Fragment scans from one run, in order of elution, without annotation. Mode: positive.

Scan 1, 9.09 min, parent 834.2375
147.0649; 6
184.0713; 11
221.0841; 24
222.0839; 7
223.0824; 6
266.9999; 8
281.0508; 35
282.0518; 14
283.0498; 17
341.0188; 11
342.0190; 6
343.0183; 9
355.0705; 103
356.0702; 53
357.0675; 78
415.0363; 10
416.0363; 7
417.0349; 12
429.0875; 14
430.0879; 8
431.0874; 15
503.1064; 11
504.1092; 7
505.1094; 17
579.1248; 11
775.5212; 5
817.2117; 11
834.2375; 1000

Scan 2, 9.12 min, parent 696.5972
59.0613; 35
135.1181; 41
149.1343; 39
161.1322; 34
275.2075; 50
293.2118; 128
310.3090; 77
311.2235; 84
328.3204; 36
339.2914; 104
341.3088; 51
346.3360; 37
369.3510; 1000
397.3358; 53
409.3189; 34
563.4994; 72
577.5117; 32
579.5428; 97
581.5382; 639
591.5252; 33
660.6595; 73
661.5956; 76
678.6821; 632
679.4087; 52
679.5062; 35
694.4724; 40
696.5999; 828

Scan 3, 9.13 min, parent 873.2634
59.0620; 54
184.0727; 126
185.0789; 12
195.0324; 20
599.4949; 14
647.5574; 13
679.4841; 8
813.4243; 9
815.6920; 11
815.7121; 7
838.6796; 9
856.7043; 14
865.1002; 9
870.4530; 7
873.2641; 1000

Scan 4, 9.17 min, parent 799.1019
217.0173; 580
411.0454; 1000
587.0540; 80
605.0762; 325
780.7247; 30
799.1002; 213

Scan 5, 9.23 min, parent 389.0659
116.9677; 301
134.9774; 43
195.0358; 1000
371.0529; 211
389.0651; 74

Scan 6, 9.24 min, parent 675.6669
360.3523; 634
640.6286; 1000
658.6392; 39
675.6575; 126

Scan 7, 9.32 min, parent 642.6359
341.3053; 301
607.5676; 837
625.5787; 25
642.6356; 1000

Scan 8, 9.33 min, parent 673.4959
343.3124; 67
369.3351; 39
370.3471; 37
371.3433; 66
635.5933; 70
636.6016; 72
637.6010; 83
638.6074; 1000

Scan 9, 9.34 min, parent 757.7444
83.0870; 37
100.1127; 297
184.0703; 35
337.2415; 75
338.2483; 69
355.2492; 25
356.2739; 37
675.5903; 550
696.5744; 18
697.5932; 243
697.6384; 23
757.7421; 1000

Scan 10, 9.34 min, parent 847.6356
59.0615; 32
116.9689; 57
184.0731; 35
195.0354; 1000
411.0436; 43
662.6042; 38
680.6359; 132
789.6223; 33

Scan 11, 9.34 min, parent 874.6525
217.0178; 444
577.5331; 27
601.5215; 33
680.6220; 859
874.6492; 1000

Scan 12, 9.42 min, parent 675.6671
360.3526; 156
640.6272; 1000
675.6664; 71

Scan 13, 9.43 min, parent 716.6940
59.0625; 261
184.0742; 9
195.0402; 19
341.3082; 84
370.3567; 36
601.5347; 8
609.2368; 25
696.3649; 36
699.5977; 18
716.6970; 1000

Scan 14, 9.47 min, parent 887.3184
59.0621; 148
195.0345; 20
237.0890; 51
575.4974; 9
575.5279; 28
603.5331; 29
690.6202; 31
782.7191; 44
788.7542; 11
829.6537; 11
869.7249; 31
870.6955; 35
870.7189; 39
887.3246; 1000

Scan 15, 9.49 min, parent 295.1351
116.9678; 581
134.9798; 61
152.9907; 33
195.0363; 991
237.0841; 1000

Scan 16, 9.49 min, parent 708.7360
59.0629; 121
161.1232; 10
161.1319; 7
295.2272; 9
339.3107; 7
367.3285; 33
367.3484; 7
369.3487; 136
385.3404; 11
411.3692; 18
650.6590; 73
650.6978; 14
673.5909; 88
673.6356; 9
708.7298; 1000

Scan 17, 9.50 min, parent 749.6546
59.0640; 380
111.0928; 51
184.0781; 166
338.2768; 90
452.4185; 208
650.6693; 1000
650.6943; 467
681.7070; 64
714.6467; 587
731.6322; 198

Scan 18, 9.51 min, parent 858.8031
59.0638; 42
184.0731; 204
195.0348; 59
547.4711; 1000
549.4863; 595
573.4963; 30
575.5064; 125
587.4578; 31
599.5048; 45
601.5157; 41
763.5222; 33
775.5323; 31
823.6847; 35
841.6913; 245

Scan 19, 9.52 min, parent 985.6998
59.0633; 50
59.0750; 6
676.5430; 32
840.5189; 12
881.6053; 25
985.6888; 1000

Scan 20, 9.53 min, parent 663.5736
161.1294; 34
277.2167; 102
295.2279; 300
369.3519; 1000
495.2675; 45
551.3442; 37
607.4080; 37
663.5660; 717

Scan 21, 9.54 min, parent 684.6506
341.3056; 67
369.3523; 146
383.3519; 68
411.3804; 61
649.6090; 1000
684.6443; 141

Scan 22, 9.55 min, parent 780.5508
59.0620; 62
146.9846; 16
184.0713; 34
211.0049; 23
222.0474; 7
223.0425; 8
239.0381; 11
369.3507; 7
389.2948; 7
474.3264; 8
475.3345; 49
493.3283; 17
502.3321; 6
534.3155; 7
535.4759; 9
575.4995; 10
597.4860; 90
719.1866; 8
721.4767; 135
727.6100; 7
745.6247; 138
745.6744; 8
763.6338; 28
763.6633; 18
780.5461; 1000

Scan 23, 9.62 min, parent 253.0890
59.0627; 379
116.9681; 642
134.9782; 56
195.0360; 1000
253.0900; 114

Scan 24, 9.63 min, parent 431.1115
116.9676; 153
134.9766; 44
195.0359; 658
237.0829; 1000
431.1106; 110

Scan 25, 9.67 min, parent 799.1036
217.0174; 641
393.0410; 34
411.0481; 1000
605.0751; 348
799.1082; 185

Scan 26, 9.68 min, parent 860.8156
59.0634; 70
195.0366; 31
547.4684; 93
549.4858; 1000
561.4456; 34
573.4852; 185
575.5017; 240
601.5181; 229
603.5287; 32
843.7077; 175
860.8102; 650

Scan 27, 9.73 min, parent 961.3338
59.0629; 144
195.0373; 25
649.5262; 77
839.4795; 18
961.3385; 1000

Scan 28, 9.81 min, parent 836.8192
59.0633; 30
184.0733; 82
531.7421; 34
532.7443; 96
537.4689; 42
549.4868; 595
563.4600; 61
575.5012; 63
577.5172; 1000
612.8799; 33
777.5800; 96
818.7928; 39
819.7194; 69
836.8088; 742

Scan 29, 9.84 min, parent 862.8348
59.0628; 41
195.0368; 21
547.4842; 11
549.4857; 46
550.4846; 25
551.5012; 32
552.5085; 28
553.5023; 13
563.4843; 28
575.5037; 360
577.5178; 39
589.4922; 23
603.5372; 329
780.5248; 12
804.6651; 15
844.7839; 18
845.7066; 13
862.8287; 1000

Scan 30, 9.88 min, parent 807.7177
59.0622; 120
184.0726; 16
493.4196; 17
495.4349; 25
519.4359; 7
519.4611; 5
521.4545; 22
524.5272; 16
535.4630; 6
547.4708; 35
549.4884; 17
575.4937; 15
575.5221; 6
577.5160; 9
605.5579; 8
624.4890; 6
748.5762; 11
789.7768; 13
790.7764; 6
807.7111; 1000

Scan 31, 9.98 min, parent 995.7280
116.9675; 62
195.0353; 1000
650.5152; 45
673.5160; 33
849.6799; 32
850.7025; 44
995.7294; 928

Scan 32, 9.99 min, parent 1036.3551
59.0617; 123
264.2613; 87
849.7032; 466
976.6954; 1000
976.7144; 500
1018.8795; 851
1018.9177; 510

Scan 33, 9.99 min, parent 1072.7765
116.9702; 37
195.0354; 1000
196.0369; 141
844.7632; 36
850.7258; 43
877.7060; 79
878.6693; 55
878.7003; 57
878.7216; 156
899.6999; 45
935.5678; 49

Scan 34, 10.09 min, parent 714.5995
367.3366; 115
369.3513; 1000
385.3448; 88
714.5991; 442

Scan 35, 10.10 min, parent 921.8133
201.1632; 36
263.2389; 36
267.2106; 32
269.2278; 33
285.2216; 40
287.2361; 35
311.2376; 69
312.2392; 40
313.2702; 49
337.2744; 94
338.2798; 51
339.2894; 72
340.2916; 41
573.4864; 112
574.4904; 186
575.5029; 662
576.5063; 1000
597.4865; 75
598.4927; 47
599.5016; 398
600.5062; 617
601.5177; 385
602.5223; 597
621.4869; 146
622.4882; 293
623.5028; 262
624.5054; 569
625.5165; 129
626.5181; 278
647.5021; 141
648.5060; 357
649.5170; 45
650.5197; 115
886.7327; 68
904.7475; 810
918.8184; 71

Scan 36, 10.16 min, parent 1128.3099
207.0310; 10
221.0832; 31
281.0509; 34
295.1028; 18
299.0636; 6
341.0208; 20
355.0704; 106
369.1234; 8
415.0358; 11
429.0891; 109
474.9997; 6
503.1027; 40
577.1205; 19
1095.2516; 6
1111.2888; 30
1128.3104; 1000

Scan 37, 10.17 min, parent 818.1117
184.0736; 396
185.0777; 57
233.1955; 89
252.2749; 146
493.4071; 74
495.4479; 384
518.5284; 380
518.5463; 101
519.4364; 362
520.5395; 435
521.4539; 692
521.4759; 152
523.4659; 242
523.4850; 191
545.4478; 156
545.4731; 149
547.4661; 358
549.4861; 469
549.5076; 143
551.4919; 327
551.5099; 163
573.4856; 406
575.5061; 107
577.5149; 161
577.5283; 364
579.5329; 80
601.5197; 239
633.5698; 210
759.5815; 115
760.5840; 598
760.6168; 184
783.6680; 47
800.7400; 150
800.7932; 1000
801.6700; 71
801.6988; 244

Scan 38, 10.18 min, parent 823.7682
521.4570; 89
522.4565; 377
523.4626; 733
524.4722; 938
525.4775; 868
526.4807; 587
547.4712; 93
548.4747; 477
549.4789; 986
550.4818; 1000
551.4935; 435
552.4949; 374
575.5043; 72
576.5037; 412
577.5093; 936
578.5121; 925
579.5269; 85
580.5283; 83
604.5312; 43
605.5419; 115
606.5474; 113
806.7180; 112
821.1022; 31

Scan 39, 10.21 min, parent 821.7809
521.4557; 317
522.4592; 537
523.4715; 506
524.4750; 856
547.4720; 503
548.4755; 964
549.4870; 225
550.4899; 450
552.5054; 45
575.5030; 428
576.5067; 1000
577.5185; 65
578.5207; 159
603.5311; 44
604.5378; 131
804.7105; 67

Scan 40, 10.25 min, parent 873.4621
261.2216; 34
263.2379; 73
313.2741; 36
337.2739; 33
573.4874; 424
574.4908; 435
575.5008; 1000
576.5041; 758
577.5181; 164
578.5222; 193
599.5019; 738
600.5057; 644
601.5184; 353
602.5209; 396
604.5392; 31
838.7372; 87
855.7438; 147
856.7449; 619
870.9645; 48

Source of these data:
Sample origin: Homo sapiens
Study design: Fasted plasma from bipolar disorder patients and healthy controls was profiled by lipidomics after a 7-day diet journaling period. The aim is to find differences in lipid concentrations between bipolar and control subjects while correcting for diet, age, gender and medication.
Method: positive mode QTOF
Material: fasted plasma
Clinical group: healthy control
Project: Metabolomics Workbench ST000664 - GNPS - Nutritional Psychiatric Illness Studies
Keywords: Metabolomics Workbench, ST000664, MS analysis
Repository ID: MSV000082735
